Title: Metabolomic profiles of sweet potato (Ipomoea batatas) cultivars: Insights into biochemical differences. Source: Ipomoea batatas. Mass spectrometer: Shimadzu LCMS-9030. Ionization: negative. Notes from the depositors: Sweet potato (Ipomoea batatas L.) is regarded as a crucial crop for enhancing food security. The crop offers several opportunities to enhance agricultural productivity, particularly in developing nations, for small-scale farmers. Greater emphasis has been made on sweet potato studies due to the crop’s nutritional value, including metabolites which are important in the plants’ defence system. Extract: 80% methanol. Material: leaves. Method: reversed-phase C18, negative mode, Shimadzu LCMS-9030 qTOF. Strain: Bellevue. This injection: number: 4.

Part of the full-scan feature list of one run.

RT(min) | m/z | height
7.75 | 483.6001 | 9.3e2
7.75 | 445.8278 | 9.1e2
7.75 | 582.0538 | 1.5e3
7.75 | 582.4130 | 1.2e3
7.75 | 585.2010 | 1.1e3
7.76 | 585.3050 | 1.1e3
7.76 | 582.9039 | 1.1e3
7.76 | 484.0049 | 1.0e3
7.76 | 582.5157 | 1.0e3
7.76 | 582.4543 | 2.3e3
7.76 | 484.3889 | 1.5e3
7.76 | 581.8284 | 1.2e3
7.76 | 481.5202 | 1.1e3
7.76 | 483.5728 | 1.1e3
7.76 | 582.8283 | 9.0e2
7.77 | 581.5671 | 1.4e3
7.77 | 483.4966 | 1.4e3
7.77 | 482.6761 | 1.4e3
7.77 | 255.1779 | 1.2e3
7.77 | 556.1671 | 9.7e2
7.77 | 582.1325 | 1.5e3
7.77 | 555.4163 | 1.7e3
7.77 | 582.0061 | 1.3e3
7.77 | 581.5561 | 1.1e3
7.77 | 582.7382 | 9.4e2
7.78 | 483.5112 | 1.4e3
7.78 | 457.3726 | 1.0e3
7.78 | 482.1400 | 8.6e2
7.78 | 686.4856 | 8.2e2
7.78 | 482.7012 | 8.2e2
7.78 | 684.4709 | 1.7e3
7.78 | 581.5876 | 1.0e3
7.78 | 598.3094 | 3.1e3
7.78 | 581.1121 | 1.0e3
7.78 | 581.8861 | 8.2e2
7.79 | 535.3868 | 1.8e3
7.79 | 581.9680 | 1.0e3
7.80 | 581.5389 | 9.6e2
7.80 | 651.2892 | 9.5e2
7.80 | 607.2580 | 2.3e3
7.80 | 484.4108 | 1.9e3
7.80 | 619.2487 | 1.5e3
7.80 | 130.9439 | 1.1e3
7.80 | 541.2311 | 8.7e2
7.80 | 384.1620 | 1.6e3
7.80 | 255.1739 | 9.2e2
7.80 | 313.2392 | 9.1e2
7.81 | 483.9287 | 8.3e2
7.81 | 403.1647 | 2.0e3
7.81 | 552.2650 | 1.8e3
7.81 | 442.1676 | 9.6e2
7.81 | 144.9233 | 8.1e2
7.81 | 481.3749 | 2.0e3
7.82 | 615.2933 | 2.3e3
7.82 | 533.2901 | 8.5e2
7.82 | 650.2931 | 1.8e3
7.82 | 582.2230 | 9.3e2
7.82 | 717.2776 | 1.1e3
7.82 | 405.1604 | 1.1e3
7.83 | 581.5623 | 1.1e3
7.83 | 448.3795 | 2.7e3
7.83 | 448.0076 | 1.3e3
7.83 | 581.6264 | 8.7e2
7.84 | 549.3115 | 2.6e3
7.84 | 337.2056 | 1.5e3
7.84 | 583.0582 | 1.0e3
7.84 | 447.5278 | 9.6e2
7.84 | 374.1329 | 3.3e3
7.84 | 484.4214 | 8.1e2
7.84 | 581.2125 | 1.5e3
7.84 | 483.3805 | 1.4e3
7.84 | 445.3264 | 8.4e2
7.84 | 582.9422 | 8.3e2
7.85 | 651.2149 | 1.3e3
7.85 | 447.6205 | 2.1e3
7.85 | 505.2107 | 1.8e3
7.85 | 376.1303 | 1.3e3
7.85 | 484.3890 | 1.1e3
7.85 | 489.2230 | 9.0e2
7.85 | 448.4670 | 1.9e3
7.86 | 583.2271 | 3.2e3
7.86 | 567.2112 | 1.4e3
7.86 | 601.1869 | 1.8e3
7.86 | 449.1430 | 8.6e2
7.87 | 953.5167 | 2.4e3
7.87 | 421.3543 | 2.2e3
7.87 | 582.4476 | 1.7e3
7.87 | 517.2462 | 1.1e3
7.87 | 547.4065 | 9.7e2
7.87 | 582.1493 | 1.7e3
7.87 | 587.1708 | 1.3e3
7.88 | 447.1878 | 2.0e3
7.88 | 483.3952 | 1.9e3
7.88 | 582.1863 | 1.7e3
7.88 | 584.2034 | 1.7e3
7.88 | 547.4413 | 1.4e3
7.88 | 615.1661 | 8.8e2
7.88 | 448.7935 | 2.8e3
7.88 | 449.0554 | 1.8e3
7.88 | 985.4826 | 1.2e3
7.88 | 582.0788 | 1.2e3
7.88 | 584.2324 | 1.0e3
7.88 | 484.4050 | 8.1e2
7.89 | 449.1198 | 2.3e3
7.89 | 546.1759 | 1.6e3
7.89 | 995.5665 | 1.1e3
7.89 | 447.6204 | 2.8e3
7.89 | 647.2312 | 1.2e3
7.89 | 602.1865 | 1.0e3
7.89 | 447.0474 | 1.0e3
7.89 | 449.9041 | 8.2e2
7.90 | 445.4361 | 1.1e3
7.90 | 445.3278 | 8.3e2
7.90 | 653.3036 | 1.3e3
7.90 | 450.1034 | 1.2e3
7.90 | 449.3933 | 1.0e3
7.91 | 448.6912 | 3.2e3
7.91 | 448.5656 | 2.3e3
7.91 | 445.3462 | 1.8e3
7.91 | 421.3348 | 1.3e3
7.91 | 547.4253 | 1.0e3
7.91 | 448.3404 | 2.5e3
7.91 | 448.9384 | 1.7e3
7.91 | 931.5337 | 1.4e3
7.91 | 954.5194 | 1.3e3
7.91 | 421.7533 | 1.2e3
7.91 | 449.3676 | 1.1e3
7.91 | 449.8044 | 9.1e2
7.91 | 545.1832 | 2.9e3
7.91 | 448.5403 | 2.8e3
7.91 | 448.5906 | 2.8e3
7.91 | 447.6383 | 2.6e3
7.91 | 449.5659 | 1.6e3
7.91 | 546.2334 | 1.1e3
7.91 | 447.0989 | 1.0e3
7.92 | 578.2187 | 9.4e2
7.92 | 449.4878 | 9.4e2
7.92 | 962.6057 | 9.3e2
7.92 | 449.5990 | 2.0e3
7.92 | 280.1444 | 1.5e3
7.92 | 584.2029 | 1.1e3
7.92 | 445.3711 | 9.6e2
7.92 | 445.6007 | 8.2e2
7.93 | 421.3595 | 3.1e3
7.93 | 448.7171 | 3.1e3
7.93 | 447.1129 | 9.9e2
7.93 | 450.1710 | 9.1e2
7.93 | 448.8228 | 2.9e3
7.93 | 448.8871 | 2.2e3
7.93 | 451.0216 | 8.2e2
7.94 | 448.8567 | 2.7e3
7.94 | 422.3660 | 2.4e3
7.94 | 449.6626 | 2.1e3
7.94 | 448.9625 | 1.9e3
7.94 | 449.7156 | 1.5e3
7.94 | 421.7372 | 1.3e3
7.94 | 483.3780 | 1.1e3
7.94 | 449.7785 | 1.1e3
7.94 | 421.8062 | 1.0e3
7.94 | 449.7576 | 9.4e2
7.94 | 447.1912 | 1.8e3
7.95 | 449.5436 | 1.1e3
7.95 | 448.7654 | 3.3e3
7.95 | 961.6046 | 3.0e3
7.95 | 448.6459 | 2.7e3
7.95 | 449.2241 | 1.7e3
7.95 | 421.8286 | 1.4e3
7.95 | 449.8613 | 8.1e2
7.95 | 913.5928 | 2.2e3
7.95 | 449.1936 | 1.7e3
7.95 | 448.9144 | 1.6e3
7.95 | 449.5171 | 1.3e3
7.95 | 450.0046 | 1.0e3
7.95 | 483.4248 | 8.3e2
7.95 | 446.0732 | 8.2e2
7.96 | 421.6629 | 8.7e2
7.96 | 447.1462 | 2.0e3
7.96 | 280.1522 | 1.2e3
7.96 | 445.3379 | 1.1e3
7.96 | 563.1721 | 1.1e3
7.97 | 893.4880 | 1.4e3
7.97 | 450.1379 | 1.3e3
7.97 | 421.8747 | 1.2e3
7.97 | 421.4705 | 1.1e3
7.97 | 422.0141 | 1.0e3
7.97 | 421.5851 | 1.0e3
7.97 | 545.2300 | 3.1e3
7.97 | 450.5390 | 1.1e3
7.98 | 449.7412 | 1.5e3
7.98 | 449.3517 | 1.4e3
7.98 | 449.8308 | 9.6e2
7.98 | 959.4683 | 8.6e2
7.98 | 448.9913 | 1.4e3
7.98 | 547.4296 | 1.2e3
7.98 | 445.3635 | 1.1e3
7.98 | 479.2988 | 3.0e3
7.98 | 448.4421 | 2.1e3
7.98 | 421.7623 | 1.8e3
7.98 | 422.3807 | 1.4e3
7.99 | 449.4569 | 1.0e3
7.99 | 421.7138 | 9.2e2
7.99 | 530.1754 | 2.3e3
7.99 | 421.4620 | 1.8e3
7.99 | 509.2900 | 1.0e3
7.99 | 978.4364 | 1.0e3
8.00 | 619.2572 | 2.8e3
8.00 | 546.1772 | 1.6e3
8.00 | 421.6395 | 1.5e3
8.00 | 608.0952 | 1.1e3
8.00 | 568.1506 | 2.9e3
8.00 | 421.8519 | 2.0e3
8.00 | 448.4873 | 1.9e3
8.00 | 421.5764 | 1.3e3
8.00 | 610.0923 | 9.9e2
8.00 | 952.4212 | 1.0e3
8.01 | 567.1547 | 2.4e3
8.01 | 483.3934 | 1.8e3
8.01 | 422.1380 | 1.2e3
8.01 | 421.7846 | 1.1e3
8.01 | 572.1181 | 1.1e3
8.01 | 445.4849 | 8.8e2
8.01 | 448.5132 | 3.2e3
8.01 | 448.1643 | 3.0e3
8.01 | 588.1794 | 1.8e3
8.01 | 421.6688 | 1.6e3
8.01 | 450.0355 | 1.2e3
8.01 | 421.9325 | 1.0e3
8.01 | 483.3770 | 9.9e2
8.01 | 422.0413 | 9.1e2
8.02 | 448.1910 | 3.4e3
8.02 | 185.0220 | 3.3e3
8.02 | 448.4681 | 1.3e3
8.02 | 422.6807 | 1.1e3
8.02 | 979.4418 | 8.9e2
8.02 | 421.8979 | 8.8e2
8.02 | 451.2569 | 1.4e3
8.02 | 421.9390 | 1.4e3
8.02 | 445.0372 | 8.1e2
8.02 | 448.6187 | 3.0e3
8.02 | 449.6313 | 1.8e3
8.02 | 422.5882 | 1.2e3
8.02 | 445.5047 | 1.0e3
8.03 | 134.8943 | 2.0e3
8.03 | 450.0685 | 1.2e3
8.03 | 422.1065 | 1.2e3
8.03 | 253.2175 | 1.1e3
8.03 | 421.9161 | 1.0e3
8.03 | 422.9864 | 8.1e2
8.03 | 447.6207 | 2.8e3
8.03 | 422.0616 | 1.5e3
8.04 | 445.3560 | 1.5e3
8.04 | 422.7330 | 1.1e3
8.04 | 422.1548 | 8.4e2
8.04 | 449.9042 | 8.6e2
8.05 | 448.3647 | 2.8e3
8.05 | 421.3995 | 1.5e3
8.05 | 576.1801 | 1.1e3
8.05 | 532.2291 | 8.9e2
8.05 | 421.7595 | 8.1e2
8.05 | 489.2797 | 9.1e2
8.05 | 447.0612 | 8.5e2
8.06 | 421.7127 | 1.4e3
8.06 | 447.0955 | 1.2e3
8.06 | 422.6327 | 1.2e3
8.06 | 421.8783 | 1.2e3
8.07 | 421.6202 | 1.1e3
8.07 | 349.2059 | 9.2e2
8.08 | 381.2325 | 1.3e3
8.08 | 489.2555 | 2.9e3
8.08 | 435.2525 | 2.5e3
8.08 | 449.6614 | 1.5e3
8.08 | 755.4519 | 1.2e3
8.08 | 421.7042 | 8.5e2
8.08 | 480.2269 | 2.0e3
8.08 | 421.9345 | 8.4e2
8.09 | 481.2231 | 2.3e3
8.09 | 447.1303 | 1.3e3
8.09 | 136.8915 | 8.2e2
8.09 | 447.9418 | 3.3e3
8.09 | 280.1731 | 2.2e3
8.09 | 422.1383 | 1.4e3
8.09 | 449.7588 | 1.0e3
8.09 | 491.2540 | 9.1e2
8.09 | 421.4639 | 1.6e3
8.09 | 449.6028 | 1.4e3
8.10 | 447.5488 | 2.1e3
8.10 | 100.9331 | 1.9e3
8.10 | 448.0685 | 2.7e3
8.10 | 421.5833 | 1.7e3
8.10 | 447.7614 | 1.6e3
8.10 | 421.9103 | 1.1e3
8.11 | 447.4970 | 2.3e3
8.11 | 447.4482 | 2.0e3
8.11 | 447.4355 | 1.9e3
8.11 | 421.7333 | 1.6e3
8.11 | 421.6689 | 1.4e3
8.11 | 421.6425 | 1.3e3
8.12 | 422.3627 | 2.9e3
8.12 | 447.5666 | 2.2e3
8.12 | 421.7831 | 1.4e3
8.12 | 421.6192 | 1.4e3
8.12 | 447.9926 | 2.0e3
8.12 | 421.9412 | 1.2e3
8.13 | 447.4786 | 1.2e3
8.13 | 422.1796 | 2.1e3
8.13 | 504.1599 | 1.1e3
8.13 | 421.9905 | 1.0e3
8.13 | 447.7139 | 8.6e2
8.13 | 562.1631 | 8.4e2
8.14 | 421.6982 | 1.7e3
8.14 | 422.4603 | 1.5e3
8.14 | 421.7754 | 1.2e3
8.14 | 540.1367 | 2.6e3
8.14 | 448.4637 | 1.4e3
8.14 | 421.9277 | 1.5e3
8.14 | 422.0881 | 1.2e3
8.14 | 422.1443 | 1.0e3
8.15 | 838.4887 | 2.9e3
8.15 | 519.1679 | 1.0e3
8.16 | 421.5831 | 1.7e3
8.16 | 959.4676 | 9.6e2
8.16 | 844.4852 | 2.3e3
8.16 | 659.2581 | 1.5e3
8.16 | 421.5622 | 9.7e2
8.16 | 448.0198 | 8.8e2
8.16 | 613.2449 | 1.1e3
8.17 | 422.5355 | 1.2e3
8.17 | 421.6095 | 1.9e3
8.17 | 421.6982 | 1.7e3
8.17 | 421.7837 | 1.6e3
8.17 | 422.4863 | 1.4e3
8.17 | 422.6086 | 1.3e3
8.17 | 833.5193 | 9.4e2
8.18 | 421.6251 | 1.5e3
8.18 | 421.9944 | 1.0e3
8.18 | 561.1556 | 9.1e2
8.18 | 681.2343 | 9.0e2
8.18 | 422.6804 | 1.3e3
8.18 | 280.1730 | 1.3e3
8.18 | 422.8980 | 8.1e2
8.18 | 447.6068 | 1.1e3
8.18 | 447.1533 | 8.6e2
8.19 | 519.2141 | 2.2e3
8.19 | 341.1995 | 9.3e2
8.19 | 422.8492 | 9.0e2
8.19 | 845.4874 | 8.6e2
8.19 | 423.5716 | 8.1e2
8.19 | 421.5379 | 1.4e3
8.19 | 447.7930 | 1.4e3
8.19 | 421.9868 | 1.0e3
8.19 | 421.8506 | 1.7e3
8.20 | 448.3801 | 3.3e3
8.20 | 421.7741 | 1.7e3
8.20 | 422.5630 | 1.5e3
8.20 | 448.0570 | 1.2e3
8.20 | 447.9578 | 1.8e3
8.20 | 422.7058 | 1.4e3
8.20 | 422.1389 | 1.2e3
8.20 | 422.6588 | 1.2e3
8.20 | 423.0481 | 1.0e3
8.20 | 447.6676 | 8.3e2
8.21 | 403.2861 | 3.2e3
8.21 | 421.8990 | 2.6e3
8.21 | 422.7610 | 1.3e3
8.21 | 422.0427 | 8.8e2
8.21 | 490.2281 | 2.9e3
8.21 | 448.4084 | 1.6e3
8.21 | 422.7309 | 1.2e3
8.21 | 447.5243 | 1.0e3
8.21 | 653.3029 | 3.2e3
8.21 | 447.4038 | 2.8e3
8.21 | 421.7599 | 1.1e3
8.21 | 422.5111 | 1.1e3
8.21 | 448.2235 | 1.1e3
8.21 | 422.0142 | 1.0e3
8.21 | 422.7933 | 9.3e2
8.21 | 421.4116 | 8.9e2
8.21 | 421.8774 | 8.6e2
8.22 | 447.7320 | 1.4e3
8.22 | 421.1944 | 1.1e3
8.22 | 422.4136 | 1.0e3
8.22 | 421.5952 | 8.6e2
8.22 | 866.4679 | 1.8e3
8.22 | 421.6184 | 1.6e3
8.22 | 479.1956 | 1.4e3
8.22 | 422.1070 | 1.2e3
8.23 | 575.1710 | 1.1e3
8.23 | 404.2894 | 1.0e3
8.24 | 447.8138 | 1.3e3
8.24 | 448.0252 | 1.2e3
8.24 | 421.9678 | 9.9e2
8.24 | 448.3741 | 3.3e3
8.24 | 421.7119 | 1.1e3
8.25 | 422.3863 | 1.9e3
8.25 | 509.2888 | 8.4e2
8.25 | 421.4627 | 1.5e3
8.25 | 448.1021 | 1.1e3
8.25 | 279.1341 | 1.0e3
8.25 | 506.2145 | 9.5e2
8.25 | 422.9535 | 8.6e2
